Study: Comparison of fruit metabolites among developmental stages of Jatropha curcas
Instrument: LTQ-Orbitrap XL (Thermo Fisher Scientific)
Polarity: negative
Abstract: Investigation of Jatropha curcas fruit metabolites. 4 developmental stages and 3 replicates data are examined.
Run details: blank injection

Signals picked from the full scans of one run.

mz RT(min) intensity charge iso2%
253.056 37.95 3.9e4 - -
348.109 37.98 5.5e4 - -
577.399 37.98 5.3e4 - -
348.092 37.98 4.5e4 - -
220.966 38.04 5.2e4 - -
861.539 38.04 5.0e4 - -
188.693 38.04 4.8e4 - -
431.219 38.04 4.6e4 - -
244.145 38.04 2.9e4 - -
577.424 38.07 3.9e4 - -
577.562 38.07 3.4e4 - -
327.904 38.07 2.9e4 - -
131.035 38.10 4.8e4 - -
341.108 38.10 2.8e4 - -
508.060 38.13 2.9e4 - -
188.736 38.13 2.7e4 - -
878.331 38.19 3.8e4 - -
288.946 38.19 3.2e4 - -
304.098 38.19 2.3e4 - -
829.317 38.22 5.3e4 - -
577.522 38.22 5.0e4 - -
704.566 38.22 3.9e4 - -
401.021 38.22 3.6e4 - -
188.733 38.22 3.3e4 - -
1053.283 38.22 2.8e4 - -
577.348 38.25 4.5e4 - -
577.381 38.28 4.2e4 - -
927.286 38.28 3.7e4 - -
325.183 38.28 3.6e4 - -
162.839 38.28 3.3e4 - -
185.001 38.28 3.0e4 - -
577.587 38.30 5.9e4 - -
577.544 38.30 5.7e4 - -
128.035 38.30 3.8e4 - -
551.252 38.30 3.7e4 - -
407.282 38.30 2.8e4 - -
444.088 38.33 4.4e4 - -
577.491 38.33 3.5e4 - -
165.954 38.36 3.8e4 - -
577.440 38.36 3.7e4 - -
198.013 38.36 3.4e4 - -
130.992 38.39 5.9e4 - -
492.125 38.39 5.4e4 - -
577.599 38.39 3.2e4 - -
188.677 38.42 3.0e4 - -
943.310 38.42 2.6e4 - -
321.173 38.45 4.3e4 - -
577.660 38.45 4.1e4 - -
401.021 38.45 4.0e4 - -
198.018 38.45 2.4e4 - -
1162.673 38.48 4.2e4 - -
549.256 38.51 3.5e4 - -
220.965 38.54 3.2e4 - -
222.963 38.54 2.6e4 - -
218.965 38.54 2.3e4 - -
577.478 38.57 5.9e4 - -
577.463 38.57 5.7e4 - -
573.067 38.57 4.2e4 - -
529.167 38.63 4.0e4 - -
577.429 38.63 3.8e4 - -
188.676 38.63 2.2e4 - -
878.332 38.66 4.1e4 - -
1041.635 38.66 3.6e4 - -
198.010 38.72 4.0e4 - -
173.045 38.72 3.2e4 - -
253.056 38.72 3.1e4 - -
349.098 38.75 4.5e4 - -
577.737 38.78 3.3e4 - -
867.290 38.80 4.6e4 - -
230.985 38.83 4.3e4 - -
348.087 38.83 4.3e4 - -
577.671 38.86 5.0e4 - -
577.630 38.89 4.9e4 - -
239.128 38.89 4.5e4 - -
129.019 38.89 4.1e4 - -
792.047 38.89 2.7e4 - -
1137.655 38.92 4.0e4 - -
180.989 38.92 3.5e4 - -
174.956 38.92 3.0e4 - -
740.529 38.92 2.9e4 - -
387.113 38.95 5.8e4 - -
401.021 38.95 4.9e4 - -
115.003 38.95 3.9e4 - -
431.219 38.95 3.1e4 - -
836.356 38.98 5.5e4 - -
577.444 38.98 5.2e4 - -
131.035 38.98 4.2e4 - -
1053.286 38.98 3.9e4 - -
577.521 38.98 3.2e4 - -
735.165 38.98 3.2e4 - -
577.535 39.01 3.7e4 - -
964.503 39.04 3.9e4 - -
277.216 39.07 3.2e4 - -
244.145 39.07 3.2e4 - -
792.058 39.10 2.9e4 - -
577.364 39.13 3.6e4 - -
198.016 39.19 2.3e4 - -
1041.635 39.22 3.3e4 - -
288.946 39.22 3.0e4 - -
180.059 39.22 2.9e4 - -
327.918 39.22 2.8e4 - -
401.021 39.25 4.9e4 - -
177.040 39.25 4.9e4 - -
549.256 39.25 4.8e4 - -
577.232 39.25 3.8e4 - -
878.332 39.25 3.4e4 - -
396.102 39.25 3.3e4 - -
219.050 39.25 2.6e4 - -
1162.673 39.31 3.6e4 - -
173.045 39.31 2.0e4 - -
577.406 39.33 5.8e4 - -
577.343 39.33 4.9e4 - -
792.053 39.33 3.0e4 - -
188.679 39.33 2.9e4 - -
348.091 39.36 3.8e4 - -
577.252 39.36 3.0e4 - -
577.394 39.39 5.6e4 - -
1324.651 39.39 4.6e4 - -
349.098 39.42 4.7e4 - -
321.173 39.42 3.2e4 - -
577.289 39.45 5.3e4 - -
700.208 39.51 4.9e4 - -
188.740 39.54 2.1e4 - -
124.980 39.57 4.5e4 - -
577.546 39.57 4.1e4 - -
198.012 39.57 3.2e4 - -
615.223 39.63 4.2e4 - -
444.089 39.63 4.2e4 - -
1042.610 39.63 3.5e4 - -
792.043 39.63 3.2e4 - -
577.419 39.66 5.6e4 - -
220.966 39.66 4.4e4 - -
304.099 39.66 3.4e4 - -
198.009 39.66 3.1e4 - -
490.128 39.69 4.1e4 - -
689.583 39.69 3.4e4 - -
1053.278 39.69 3.4e4 - -
131.035 39.69 2.9e4 - -
878.332 39.69 2.4e4 - -
1041.607 39.72 5.6e4 - -
431.219 39.72 3.2e4 - -
573.067 39.75 4.8e4 - -
323.125 39.75 4.8e4 - -
751.566 39.75 4.8e4 - -
349.097 39.75 4.1e4 - -
220.966 39.75 3.7e4 - -
244.145 39.75 2.8e4 - -
173.045 39.78 3.2e4 - -
288.945 39.78 2.5e4 - -
991.681 39.81 4.2e4 - -
198.013 39.81 3.3e4 - -
943.312 39.81 2.8e4 - -
389.271 39.81 2.7e4 - -
577.244 39.84 4.6e4 - -
577.331 39.86 4.5e4 - -
115.003 39.86 3.9e4 - -
341.108 39.89 2.8e4 - -
863.536 39.95 4.4e4 - -
577.386 39.98 5.3e4 - -
188.735 39.98 3.2e4 - -
577.298 40.01 5.0e4 - -
577.231 40.01 4.0e4 - -
340.202 40.01 2.5e4 - -
577.455 40.04 4.5e4 - -
856.605 40.04 3.0e4 - -
579.229 40.07 3.6e4 - -
180.059 40.07 3.4e4 - -
395.238 40.07 2.9e4 - -
577.319 40.10 3.7e4 - -
198.015 40.10 3.7e4 - -
208.057 40.10 3.2e4 - -
244.145 40.10 2.7e4 - -
1041.607 40.13 5.0e4 - -
577.483 40.13 3.5e4 - -
222.963 40.13 1.9e4 - -
778.584 40.16 3.7e4 - -
230.985 40.16 3.4e4 - -
311.168 40.16 2.5e4 - -
577.504 40.19 4.4e4 - -
389.272 40.22 5.1e4 - -
1137.655 40.22 3.7e4 - -
431.218 40.22 3.3e4 - -
131.035 40.25 3.2e4 - -
878.331 40.28 4.5e4 - -
735.165 40.28 4.0e4 - -
218.958 40.31 5.4e4 - -
349.098 40.31 4.4e4 - -
350.104 40.31 3.2e4 - -
577.491 40.31 3.0e4 - -
1042.609 40.31 3.0e4 - -
705.250 40.34 4.1e4 - -
220.966 40.37 3.9e4 - -
220.966 40.37 3.7e4 - -
577.218 40.37 3.1e4 - -
623.274 40.37 2.6e4 - -
577.132 40.39 5.0e4 - -
462.908 40.39 2.8e4 - -
740.530 40.42 4.4e4 - -
321.173 40.42 3.2e4 - -
124.980 40.45 5.6e4 - -
